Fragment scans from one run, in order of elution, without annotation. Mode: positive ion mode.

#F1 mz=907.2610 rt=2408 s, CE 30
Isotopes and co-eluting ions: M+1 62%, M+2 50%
91.0580 (100), 167.0567 (39), 225.0435 (33), 239.0962 (91), 285.0100 (46), 299.0600 (46), 355.0703 (65), 359.0289 (88), 360.0305 (44), 884.9357 (26)

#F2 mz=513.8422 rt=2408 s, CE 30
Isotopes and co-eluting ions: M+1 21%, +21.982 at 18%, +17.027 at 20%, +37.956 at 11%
51.6579 (24), 80.3313 (26), 91.5951 (100), 91.7295 (26), 108.7801 (28), 122.9253 (41), 128.1814 (30), 136.0151 (28), 308.3111 (29)

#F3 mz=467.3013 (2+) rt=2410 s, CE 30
73.0290 (10), 80.0552 (16), 87.0447 (16), 89.0604 (100), 91.5948 (22), 102.0684 (14), 133.0862 (83), 177.1130 (19), 384.8104 (8), 385.7975 (14)

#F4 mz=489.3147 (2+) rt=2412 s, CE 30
89.0606 (100), 91.5939 (81), 97.2273 (16), 122.9250 (24), 133.0772 (17), 133.0860 (84), 177.1116 (28), 243.1527 (18), 349.5874 (18), 387.8925 (18)

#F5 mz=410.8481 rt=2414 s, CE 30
87.9510 (7), 90.0057 (8), 122.9251 (100), 139.9149 (22), 190.9126 (13)

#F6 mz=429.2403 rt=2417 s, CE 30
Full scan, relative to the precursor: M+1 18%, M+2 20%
88.1080 (51), 122.9250 (83), 124.9233 (100), 237.7433 (53), 310.3715 (65), 417.4604 (61)

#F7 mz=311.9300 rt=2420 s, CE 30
68.0696 (32), 90.9768 (46), 91.0551 (100), 98.9849 (40), 106.9512 (89), 149.0237 (100), 248.0060 (39), 251.0461 (61)

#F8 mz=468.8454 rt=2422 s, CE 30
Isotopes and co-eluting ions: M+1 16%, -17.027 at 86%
89.0604 (100), 112.8961 (90), 134.0319 (29), 172.0901 (34), 211.7630 (34)

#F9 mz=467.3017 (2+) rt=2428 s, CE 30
73.0290 (11), 80.0553 (11), 89.0605 (100), 91.5943 (63), 102.0683 (11), 133.0862 (77), 177.1121 (22), 219.6214 (10), 296.1874 (11), 591.6326 (11)

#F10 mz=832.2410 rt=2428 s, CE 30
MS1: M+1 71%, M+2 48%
71.0334 (35), 91.0579 (100), 215.9786 (39), 239.0970 (61), 299.0618 (91), 355.0699 (77), 708.5768 (47)

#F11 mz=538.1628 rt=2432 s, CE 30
91.0582 (35), 149.0451 (21), 167.0554 (60), 168.0565 (26), 223.0646 (18), 299.0622 (100), 300.0623 (95), 301.0596 (79), 345.9771 (16), 417.0353 (21)

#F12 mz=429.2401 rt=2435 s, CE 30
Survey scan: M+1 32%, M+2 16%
122.9251 (98), 124.9232 (98), 162.8588 (66), 327.0762 (100)

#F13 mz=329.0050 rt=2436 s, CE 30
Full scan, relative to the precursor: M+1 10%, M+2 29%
98.9848 (100), 124.9230 (4), 159.0424 (5), 174.9929 (7), 176.9901 (5)

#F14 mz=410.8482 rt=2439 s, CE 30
99.0604 (5), 112.8963 (9), 122.9250 (100), 139.9151 (25), 222.8411 (7), 315.3773 (7), 318.7176 (6)

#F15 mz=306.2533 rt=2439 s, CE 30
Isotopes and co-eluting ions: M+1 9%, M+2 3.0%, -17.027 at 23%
69.0707 (37), 70.0740 (17), 71.0499 (3), 111.1174 (100), 112.1207 (81), 113.1240 (9), 199.1694 (4), 200.1730 (8), 201.1750 (3)

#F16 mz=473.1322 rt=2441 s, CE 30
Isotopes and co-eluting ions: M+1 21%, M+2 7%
67.9228 (100), 96.9772 (85), 190.2445 (100), 323.7117 (94)

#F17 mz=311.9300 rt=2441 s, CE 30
64.8935 (30), 73.0143 (33), 91.0548 (100), 98.9845 (58), 106.9513 (75), 149.0240 (44), 160.9011 (46), 176.8757 (67), 251.0472 (54)

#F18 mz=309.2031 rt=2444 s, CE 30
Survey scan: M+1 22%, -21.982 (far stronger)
90.9775 (45), 101.0602 (69), 122.9247 (45), 149.0238 (100), 306.7122 (38), 309.2044 (73)

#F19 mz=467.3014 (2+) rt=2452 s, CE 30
80.0554 (18), 87.0445 (10), 89.0606 (100), 91.5888 (18), 91.5950 (34), 133.0861 (77), 155.0997 (13), 177.1123 (13), 290.9764 (11), 776.2795 (13)

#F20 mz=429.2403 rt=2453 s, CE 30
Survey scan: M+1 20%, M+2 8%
52.9948 (69), 112.8959 (87), 139.9147 (93), 218.1577 (89), 246.7539 (100), 308.8270 (98), 323.7397 (94), 346.3458 (92)

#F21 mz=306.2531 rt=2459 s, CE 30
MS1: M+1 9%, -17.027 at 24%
55.0551 (2), 69.0708 (38), 70.0741 (17), 71.0499 (2), 111.1175 (100), 112.1208 (84), 113.1241 (9), 199.1693 (3), 200.1732 (8), 201.1749 (3)

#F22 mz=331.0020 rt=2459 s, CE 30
98.9848 (100), 159.0419 (7), 174.9927 (5), 176.9902 (6), 217.9389 (4), 223.0649 (10), 299.0628 (5)

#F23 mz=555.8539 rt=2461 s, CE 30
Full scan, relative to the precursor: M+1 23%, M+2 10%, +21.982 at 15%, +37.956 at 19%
122.9250 (100), 224.2713 (63), 346.0818 (53), 387.8208 (60)

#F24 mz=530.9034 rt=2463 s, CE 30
60.7426 (38), 81.7378 (41), 87.7747 (37), 91.5900 (89), 91.5950 (81), 98.3169 (40), 107.5709 (45), 122.9249 (100), 179.2864 (42), 371.1400 (48)

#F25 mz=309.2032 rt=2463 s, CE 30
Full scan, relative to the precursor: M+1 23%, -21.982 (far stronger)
90.9779 (35), 101.0602 (68), 104.0193 (32), 121.0062 (36), 122.9248 (46), 139.9147 (31), 149.0241 (57), 224.2306 (35), 309.2039 (100)

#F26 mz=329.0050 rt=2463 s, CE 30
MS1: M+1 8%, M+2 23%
98.9847 (100), 124.9228 (4), 159.0425 (7), 174.9923 (9), 176.9897 (6), 253.9994 (2)

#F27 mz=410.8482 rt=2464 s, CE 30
79.0412 (6), 81.0295 (6), 122.9250 (100), 139.9149 (22), 190.9124 (7), 222.2548 (6), 396.2014 (7)

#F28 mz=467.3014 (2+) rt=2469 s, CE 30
73.0292 (12), 80.0554 (13), 89.0606 (100), 91.5889 (25), 91.5951 (59), 102.0683 (21), 133.0867 (75), 177.1122 (42), 241.9123 (11), 416.9841 (13)

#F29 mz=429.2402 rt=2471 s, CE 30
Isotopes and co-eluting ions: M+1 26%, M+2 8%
68.0591 (48), 76.0524 (43), 94.0443 (38), 122.9248 (100), 124.9224 (50), 176.9719 (43), 327.0759 (53)

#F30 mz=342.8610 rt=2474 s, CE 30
57.0707 (4), 98.9847 (12), 101.0241 (19), 119.0344 (8), 122.9250 (100), 139.9146 (19), 165.8661 (4), 174.9928 (4)

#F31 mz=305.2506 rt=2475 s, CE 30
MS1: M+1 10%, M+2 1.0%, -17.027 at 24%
69.0707 (31), 70.0740 (4), 71.0499 (2), 111.1174 (100), 112.1207 (22), 199.1696 (6), 200.1729 (2)

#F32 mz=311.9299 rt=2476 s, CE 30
53.0267 (24), 86.1135 (27), 90.9771 (34), 91.0549 (100), 98.9851 (36), 106.9514 (35), 149.0237 (52), 160.9017 (50), 176.8750 (70), 251.0470 (64)

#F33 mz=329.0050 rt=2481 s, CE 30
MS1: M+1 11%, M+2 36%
98.9848 (100), 100.9892 (2), 124.9230 (4), 159.0424 (6), 174.9924 (9), 176.9895 (4)

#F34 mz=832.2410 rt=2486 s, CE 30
91.0580 (61), 164.2039 (45), 204.8258 (50), 225.0419 (59), 299.0616 (84), 299.3152 (51), 355.0707 (100), 528.3954 (53)

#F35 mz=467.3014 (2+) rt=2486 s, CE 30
73.0292 (10), 87.0448 (17), 89.0605 (100), 91.5938 (13), 102.0682 (8), 133.0862 (79), 177.1124 (39), 199.3943 (8), 639.6416 (9), 781.4972 (9)

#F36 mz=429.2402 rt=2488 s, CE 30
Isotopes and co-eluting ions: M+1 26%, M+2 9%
100.1311 (41), 109.0544 (45), 122.9252 (80), 124.9234 (100), 139.9145 (47), 327.0774 (60), 372.8814 (46), 378.7908 (47)

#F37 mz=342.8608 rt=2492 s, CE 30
57.0708 (4), 98.9847 (13), 101.0240 (20), 119.0348 (5), 122.9251 (100), 132.0450 (7), 139.9151 (22), 174.9925 (9), 190.9132 (7), 327.0805 (7)

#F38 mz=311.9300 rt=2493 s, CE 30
91.0549 (84), 98.9851 (45), 149.0234 (65), 160.9024 (37), 173.0505 (37), 251.0461 (100)

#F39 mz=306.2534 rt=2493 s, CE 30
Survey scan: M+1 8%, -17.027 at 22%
69.0707 (38), 70.0740 (16), 71.0499 (3), 111.1175 (100), 112.1208 (82), 113.1241 (8), 199.1698 (4), 200.1732 (9)

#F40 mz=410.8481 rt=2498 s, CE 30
60.0664 (6), 113.9128 (7), 122.9251 (100), 139.9154 (21), 190.9126 (11), 215.0540 (7), 346.9018 (8)

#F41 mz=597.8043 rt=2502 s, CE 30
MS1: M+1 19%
59.9166 (63), 75.0751 (63), 76.0740 (67), 122.9249 (100), 405.0349 (85)

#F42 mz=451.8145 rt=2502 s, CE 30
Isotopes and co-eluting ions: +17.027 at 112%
72.9750 (28), 75.0451 (42), 93.0552 (100), 112.8967 (60), 132.0449 (47), 162.9010 (28), 187.1510 (29), 253.9253 (31), 278.7700 (31), 300.8278 (31)

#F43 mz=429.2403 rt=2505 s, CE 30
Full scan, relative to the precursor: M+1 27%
122.9246 (100), 124.9232 (48), 139.9144 (37), 143.8408 (35), 298.3445 (37)

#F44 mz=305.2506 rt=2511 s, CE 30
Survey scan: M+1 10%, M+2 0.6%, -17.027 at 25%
69.0707 (30), 70.0740 (4), 71.0499 (2), 111.1174 (100), 112.1207 (22), 199.1696 (7), 200.1730 (2)

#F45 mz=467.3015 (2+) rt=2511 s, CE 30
80.0553 (12), 89.0605 (100), 91.5938 (29), 102.0682 (15), 133.0864 (86), 145.3656 (10), 177.1123 (25), 262.7636 (10), 275.6266 (11), 553.0817 (9)

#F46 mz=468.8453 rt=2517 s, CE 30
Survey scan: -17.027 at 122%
89.0605 (24), 112.8961 (100), 112.9028 (22), 122.9248 (38), 239.0092 (27), 456.9994 (27)

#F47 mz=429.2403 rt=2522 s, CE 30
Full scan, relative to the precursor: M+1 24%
76.1069 (51), 92.9756 (65), 122.9249 (84), 139.9146 (100), 141.9132 (53)

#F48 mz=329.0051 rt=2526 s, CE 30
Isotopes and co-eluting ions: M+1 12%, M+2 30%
98.9848 (100), 116.9955 (2), 124.9233 (3), 159.0422 (5), 174.9921 (10), 176.9897 (5)

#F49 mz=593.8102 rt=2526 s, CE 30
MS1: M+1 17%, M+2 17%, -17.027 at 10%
90.0199 (47), 122.9249 (100), 126.1147 (54), 311.1553 (58), 397.4027 (70), 516.5997 (66), 530.3373 (58), 583.5139 (65)

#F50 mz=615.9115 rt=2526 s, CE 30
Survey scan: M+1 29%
55.8452 (15), 77.3363 (15), 91.5927 (100), 126.3489 (16), 192.0068 (20), 242.3455 (17), 255.3280 (19), 259.1852 (18), 334.6816 (17), 488.6118 (21)

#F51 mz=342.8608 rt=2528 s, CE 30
71.0864 (4), 98.9846 (14), 101.0238 (24), 122.9251 (100), 132.0446 (6), 139.9150 (20), 174.9927 (7), 190.9121 (7), 223.0627 (4), 327.0778 (6)

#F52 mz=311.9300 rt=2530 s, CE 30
91.0546 (70), 98.9848 (55), 106.9510 (98), 112.8962 (57), 149.0244 (55), 176.8749 (66), 184.8706 (47), 251.0471 (100)

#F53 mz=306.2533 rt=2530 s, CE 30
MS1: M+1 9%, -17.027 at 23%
69.0708 (35), 70.0741 (14), 71.0499 (2), 111.1175 (100), 112.1208 (84), 113.1241 (8), 199.1694 (4), 200.1728 (8), 201.1754 (2)

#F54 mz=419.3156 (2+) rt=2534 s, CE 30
71.0863 (73), 85.1020 (36), 91.5917 (75), 100.3835 (24), 114.8940 (31), 128.3197 (24), 149.0231 (100), 151.1800 (21), 297.0681 (21), 723.5020 (21)

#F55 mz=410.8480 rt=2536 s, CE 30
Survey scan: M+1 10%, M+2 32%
70.0464 (6), 122.9252 (100), 139.9151 (20), 175.0402 (7), 190.9111 (7), 359.9205 (8), 372.0782 (8)

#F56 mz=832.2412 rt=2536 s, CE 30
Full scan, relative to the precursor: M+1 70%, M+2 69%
91.0577 (76), 167.0570 (51), 199.2468 (40), 285.0102 (67), 299.0618 (100), 355.0677 (62), 359.0309 (49), 383.3347 (51), 711.7675 (47), 808.8241 (50)

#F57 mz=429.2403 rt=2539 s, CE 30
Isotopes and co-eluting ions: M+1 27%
65.0698 (61), 122.9242 (100), 124.9235 (69), 132.0480 (62), 139.9153 (64), 416.8293 (59)

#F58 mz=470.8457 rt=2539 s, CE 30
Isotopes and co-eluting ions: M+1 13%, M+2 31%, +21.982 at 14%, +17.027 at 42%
122.9253 (100), 133.0864 (45), 325.9706 (53), 342.0829 (56)

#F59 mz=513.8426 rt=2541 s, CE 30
50.7075 (21), 56.0995 (21), 61.2611 (27), 85.3608 (25), 88.9362 (26), 91.5942 (100), 91.6277 (23), 122.9250 (38), 139.9139 (33)

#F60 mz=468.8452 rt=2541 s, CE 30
98.9577 (40), 105.0793 (42), 112.8964 (100), 133.0864 (46), 133.1665 (47), 360.4345 (39), 370.3011 (38), 392.2654 (39), 407.7019 (40), 412.8459 (38)

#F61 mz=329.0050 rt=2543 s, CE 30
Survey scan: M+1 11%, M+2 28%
98.9847 (100), 116.9951 (3), 124.9230 (5), 159.0423 (5), 174.9925 (12), 176.9896 (6)

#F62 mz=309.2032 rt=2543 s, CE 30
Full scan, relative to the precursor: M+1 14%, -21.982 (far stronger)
70.9959 (37), 90.9774 (54), 101.0598 (75), 105.1417 (39), 122.9248 (55), 139.9152 (57), 149.0236 (66), 309.2045 (100)

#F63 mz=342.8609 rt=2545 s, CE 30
98.9848 (13), 101.0239 (23), 119.0343 (5), 122.9249 (100), 123.9414 (4), 132.0445 (3), 139.9152 (19), 174.9930 (6), 190.9121 (7), 225.1748 (3)

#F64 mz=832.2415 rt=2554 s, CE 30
91.0576 (81), 94.1044 (46), 123.9911 (48), 167.0548 (59), 239.0952 (100), 299.0635 (91), 355.0677 (69), 410.4576 (53), 411.9277 (58), 798.8568 (56)

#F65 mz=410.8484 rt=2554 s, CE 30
122.9251 (100), 139.9149 (21), 190.9124 (7), 192.7933 (6), 229.8486 (6), 267.0482 (6)

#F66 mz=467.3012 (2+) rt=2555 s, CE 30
73.0291 (14), 89.0606 (100), 91.5945 (33), 133.0863 (71), 155.0990 (15), 177.1133 (27), 199.1256 (12), 202.6328 (11), 727.8926 (11), 856.8341 (11)

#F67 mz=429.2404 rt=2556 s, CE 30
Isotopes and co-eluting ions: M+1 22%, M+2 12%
76.0534 (42), 122.9249 (55), 124.9234 (100), 141.9135 (64)

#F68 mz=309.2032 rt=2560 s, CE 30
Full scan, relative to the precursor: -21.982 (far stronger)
69.8792 (29), 90.9773 (83), 101.0603 (61), 122.9251 (42), 133.9892 (29), 139.9148 (50), 149.0238 (64), 162.0642 (31), 309.2045 (100)

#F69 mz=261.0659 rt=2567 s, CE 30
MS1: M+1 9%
124.9231 (22), 135.9457 (33), 136.9536 (15), 141.9590 (49), 153.9563 (28), 159.9695 (64), 177.9567 (100), 179.0003 (22), 202.0162 (19), 217.9870 (17)

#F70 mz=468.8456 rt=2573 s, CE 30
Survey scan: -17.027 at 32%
77.9335 (34), 78.0185 (32), 89.0604 (45), 112.8963 (100), 122.9246 (45), 133.0862 (32), 223.8532 (33)

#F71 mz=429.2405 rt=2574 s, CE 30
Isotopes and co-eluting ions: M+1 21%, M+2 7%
80.3973 (50), 90.5363 (53), 91.5909 (100), 101.4047 (54), 109.6747 (49), 122.9251 (100), 124.9232 (97), 139.9147 (92), 178.7709 (54)

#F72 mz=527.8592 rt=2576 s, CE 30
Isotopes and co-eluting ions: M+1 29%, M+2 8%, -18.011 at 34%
308.8089 (35), 318.7923 (47), 335.8078 (29), 336.8027 (100), 378.8511 (31), 381.8010 (39), 422.8034 (95), 423.8056 (23), 426.7988 (25), 485.8116 (21)

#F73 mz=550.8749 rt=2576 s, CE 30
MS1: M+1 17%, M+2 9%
50.9964 (11), 136.1808 (15), 239.0957 (20), 269.1441 (20), 376.3314 (22), 422.8019 (100), 425.8252 (19)

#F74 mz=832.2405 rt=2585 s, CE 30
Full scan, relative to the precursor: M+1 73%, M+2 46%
91.0580 (91), 167.0558 (37), 184.9300 (28), 299.0625 (100), 344.9772 (43), 355.0685 (71), 356.0695 (33), 589.1448 (40)

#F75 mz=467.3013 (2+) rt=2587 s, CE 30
73.0288 (13), 80.0558 (14), 87.0449 (22), 89.0606 (100), 91.5914 (32), 102.0679 (12), 112.8966 (13), 133.0861 (86), 134.1204 (13), 177.1118 (30)

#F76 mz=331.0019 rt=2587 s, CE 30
98.9847 (100), 133.0976 (4), 149.0235 (5), 159.0426 (7), 174.9928 (6), 176.9900 (13), 223.0636 (7)

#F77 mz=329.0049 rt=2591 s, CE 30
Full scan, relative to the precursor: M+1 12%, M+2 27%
98.9848 (100), 116.9953 (2), 122.9250 (2), 124.9229 (5), 159.0423 (6), 174.9924 (11), 176.9900 (6)

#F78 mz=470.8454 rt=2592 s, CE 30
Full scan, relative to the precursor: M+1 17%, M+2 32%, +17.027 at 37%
112.8955 (71), 114.8943 (70), 141.0058 (61), 406.4939 (100), 411.9955 (73), 434.8275 (82)

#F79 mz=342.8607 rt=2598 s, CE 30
71.0862 (5), 98.9848 (19), 101.0241 (25), 119.0344 (9), 122.9251 (100), 132.0448 (6), 139.9146 (21), 174.9929 (6), 223.0659 (5), 327.0774 (5)

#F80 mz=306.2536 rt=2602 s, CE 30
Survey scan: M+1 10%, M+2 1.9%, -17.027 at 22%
69.0708 (36), 70.0740 (18), 71.0499 (3), 111.1175 (100), 112.1207 (87), 113.1240 (8), 199.1696 (4), 200.1731 (8), 201.1758 (2)

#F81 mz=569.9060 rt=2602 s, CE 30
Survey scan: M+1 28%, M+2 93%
71.0004 (19), 89.0597 (17), 122.9251 (22), 422.8061 (100), 441.4814 (24)

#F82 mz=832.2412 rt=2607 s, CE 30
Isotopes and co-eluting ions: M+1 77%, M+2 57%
91.0578 (37), 167.0557 (48), 200.1972 (32), 225.0414 (37), 239.0962 (36), 285.0089 (36), 288.7224 (31), 299.0617 (100), 355.0722 (52), 504.2496 (33)

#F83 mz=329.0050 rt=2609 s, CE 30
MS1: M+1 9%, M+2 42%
98.9848 (100), 116.9953 (2), 124.9226 (4), 159.0418 (6), 174.9923 (11), 176.9899 (4)

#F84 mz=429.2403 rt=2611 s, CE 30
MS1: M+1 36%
63.6834 (32), 65.5830 (43), 76.4704 (43), 91.5915 (100), 98.7093 (46), 103.2230 (37), 110.8214 (40), 122.9243 (57), 124.9235 (51), 310.8421 (44)

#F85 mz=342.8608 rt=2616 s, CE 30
98.9849 (13), 101.0240 (24), 119.0345 (5), 122.9250 (100), 132.0448 (5), 139.9153 (21), 174.9929 (6), 190.9122 (6), 223.0643 (5), 327.0783 (7)

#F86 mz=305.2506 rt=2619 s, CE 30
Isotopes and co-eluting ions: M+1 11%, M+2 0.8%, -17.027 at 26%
69.0707 (30), 70.0741 (4), 71.0499 (2), 111.1174 (100), 112.1207 (22), 199.1697 (6), 200.1731 (3)

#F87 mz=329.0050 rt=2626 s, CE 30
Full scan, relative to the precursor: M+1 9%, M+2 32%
98.9847 (100), 159.0420 (6), 174.9928 (10), 176.9901 (5)

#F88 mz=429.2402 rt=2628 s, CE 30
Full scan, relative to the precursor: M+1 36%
55.0855 (42), 122.9251 (100), 139.9149 (69), 217.9086 (65), 268.8782 (48)

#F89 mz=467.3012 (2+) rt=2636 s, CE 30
80.0550 (15), 80.1439 (13), 89.0605 (100), 91.5918 (29), 133.0863 (63), 147.0736 (14), 177.1127 (19), 221.1383 (16), 335.8068 (15), 488.1755 (13)

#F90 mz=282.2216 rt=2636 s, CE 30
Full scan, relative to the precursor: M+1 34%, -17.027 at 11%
98.0846 (4), 114.8934 (7), 149.0242 (8), 151.0297 (6), 223.0641 (9), 225.0423 (12), 239.0938 (6), 282.2221 (100)

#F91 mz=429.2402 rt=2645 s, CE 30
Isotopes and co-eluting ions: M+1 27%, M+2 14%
67.0159 (50), 71.9359 (52), 122.9248 (100), 124.9229 (92), 139.9147 (67), 164.0184 (51), 197.9512 (62), 262.2297 (55)

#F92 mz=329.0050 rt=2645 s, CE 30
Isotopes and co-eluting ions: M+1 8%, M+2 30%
98.9848 (100), 122.9242 (2), 124.9229 (5), 159.0420 (5), 174.9923 (10), 176.9902 (4)

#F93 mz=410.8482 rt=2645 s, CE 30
79.9762 (6), 84.0677 (5), 103.0671 (5), 122.9249 (100), 139.9150 (21), 163.9714 (6), 190.9122 (10), 361.4021 (7), 382.3039 (7)

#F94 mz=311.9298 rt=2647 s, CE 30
76.9181 (30), 91.0547 (100), 98.9846 (39), 106.9513 (61), 146.8498 (36), 149.0234 (38), 160.9014 (51), 176.8761 (52), 251.0464 (68), 270.7476 (38)

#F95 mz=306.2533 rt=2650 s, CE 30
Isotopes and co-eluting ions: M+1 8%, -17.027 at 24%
69.0707 (38), 70.0741 (17), 71.0499 (2), 111.1174 (100), 112.1207 (81), 113.1240 (8), 199.1693 (3), 200.1729 (8), 201.1752 (2)

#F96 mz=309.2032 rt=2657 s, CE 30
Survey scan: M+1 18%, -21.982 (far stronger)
66.0642 (26), 90.9773 (39), 101.0602 (62), 114.8936 (28), 122.9250 (62), 139.9144 (33), 149.0241 (60), 244.0084 (37), 309.2042 (100)

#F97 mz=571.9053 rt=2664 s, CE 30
290.0447 (86), 463.7088 (74), 483.3663 (85), 506.8346 (100)

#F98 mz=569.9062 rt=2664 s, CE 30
96.0715 (36), 112.8968 (100), 146.9608 (41), 187.0388 (40), 187.1696 (43), 213.8793 (44)

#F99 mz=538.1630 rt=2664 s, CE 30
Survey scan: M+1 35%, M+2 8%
91.0584 (46), 149.0451 (24), 167.0560 (76), 223.0643 (17), 299.0621 (99), 300.0617 (100), 301.0600 (80), 345.9792 (17), 346.9770 (23), 417.0344 (22)

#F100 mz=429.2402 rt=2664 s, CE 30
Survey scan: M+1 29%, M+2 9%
93.9784 (50), 122.9252 (86), 124.9229 (61), 139.9144 (100), 159.9005 (54), 203.8924 (44), 311.2963 (53), 327.0772 (72)

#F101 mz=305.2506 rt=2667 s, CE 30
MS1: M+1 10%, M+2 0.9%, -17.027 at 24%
69.0707 (32), 70.0741 (4), 71.0499 (2), 111.1174 (100), 112.1207 (23), 199.1697 (6), 200.1729 (3)

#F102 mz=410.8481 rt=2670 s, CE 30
98.0417 (6), 112.8963 (7), 122.9252 (100), 139.9149 (19), 190.9122 (9), 246.0334 (7), 303.8430 (8), 350.2209 (7), 367.4543 (7), 367.7719 (7)

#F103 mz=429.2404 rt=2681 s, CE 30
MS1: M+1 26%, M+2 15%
101.0030 (88), 124.9232 (83), 128.9988 (89), 141.1231 (80), 185.8120 (100)

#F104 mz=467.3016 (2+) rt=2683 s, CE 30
89.0605 (100), 91.5889 (18), 91.5939 (52), 102.0683 (18), 133.0867 (67), 177.1127 (17), 199.1247 (16), 269.5600 (16), 295.0909 (14), 715.9521 (19)

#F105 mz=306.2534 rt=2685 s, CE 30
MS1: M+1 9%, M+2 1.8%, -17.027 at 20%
55.0550 (2), 69.0707 (41), 70.0740 (17), 71.0499 (3), 111.1174 (100), 112.1208 (87), 113.1240 (8), 199.1697 (4), 200.1731 (9), 201.1748 (2)

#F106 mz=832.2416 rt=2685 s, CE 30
91.0581 (84), 112.1485 (61), 167.0556 (65), 239.0946 (93), 285.0075 (64), 299.0617 (100), 355.0682 (67), 454.1604 (51), 552.1915 (56), 634.4980 (47)

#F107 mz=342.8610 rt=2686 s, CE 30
71.0863 (5), 98.9846 (15), 101.0240 (26), 119.0347 (4), 122.9251 (100), 139.9150 (18), 174.9936 (4), 190.9122 (5), 222.2735 (3), 327.0773 (5)

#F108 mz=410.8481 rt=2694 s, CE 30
70.0805 (7), 100.0004 (7), 102.0429 (7), 122.9251 (100), 139.9147 (20), 190.9137 (12), 211.9556 (8)

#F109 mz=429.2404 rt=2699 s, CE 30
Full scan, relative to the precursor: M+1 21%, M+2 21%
122.9250 (71), 124.9236 (100), 169.7995 (75), 242.8659 (74), 244.3103 (69), 413.8817 (75)

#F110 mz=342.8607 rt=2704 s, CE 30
57.0707 (4), 98.9848 (17), 101.0241 (32), 119.0348 (5), 122.9252 (100), 132.0450 (7), 139.9145 (26), 174.9930 (13), 190.9127 (5), 327.0782 (5)

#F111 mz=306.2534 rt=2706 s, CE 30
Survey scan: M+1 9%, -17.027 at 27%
55.0550 (2), 69.0707 (39), 70.0740 (17), 111.1174 (100), 112.1207 (83), 113.1240 (8), 199.1696 (4), 200.1730 (8)

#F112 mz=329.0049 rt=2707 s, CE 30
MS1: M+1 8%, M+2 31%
98.9847 (100), 116.9950 (2), 124.9229 (4), 159.0418 (5), 174.9923 (10), 176.9888 (4)

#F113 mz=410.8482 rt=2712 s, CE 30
66.3615 (6), 75.3466 (5), 91.5942 (23), 122.9250 (100), 129.3441 (7), 139.9150 (22), 151.5062 (7), 173.2255 (7), 191.4410 (7), 241.6486 (7)

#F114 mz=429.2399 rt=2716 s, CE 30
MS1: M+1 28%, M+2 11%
102.9306 (53), 103.0126 (56), 118.1285 (51), 122.9252 (86), 124.9225 (100), 163.1100 (56), 312.1932 (62), 392.6727 (62)

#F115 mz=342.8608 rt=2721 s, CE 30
57.0710 (7), 71.0863 (7), 98.9847 (19), 101.0242 (31), 119.0344 (8), 122.9250 (100), 132.0448 (7), 139.9146 (23)

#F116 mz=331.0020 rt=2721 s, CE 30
98.9847 (100), 100.9889 (4), 159.0425 (10), 170.0048 (5), 176.9897 (9), 186.1446 (4), 210.0901 (4), 215.1254 (4), 223.0639 (10), 283.9675 (5)

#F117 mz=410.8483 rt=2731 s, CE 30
122.9250 (100), 124.1662 (10), 139.9150 (26), 311.3362 (9), 312.3135 (9), 377.0627 (10)

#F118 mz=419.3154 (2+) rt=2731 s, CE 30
71.0861 (67), 85.1019 (46), 91.5909 (53), 112.8962 (17), 114.8931 (25), 149.0232 (100), 155.4210 (17), 193.0022 (17), 361.6107 (17), 802.7554 (19)

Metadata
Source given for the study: Reticulitermes speratus
Mass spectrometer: Q Exactive
Sample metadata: tissue: King food; isolate: KF_MT548; organism: Reticulitermes speratus
Accession: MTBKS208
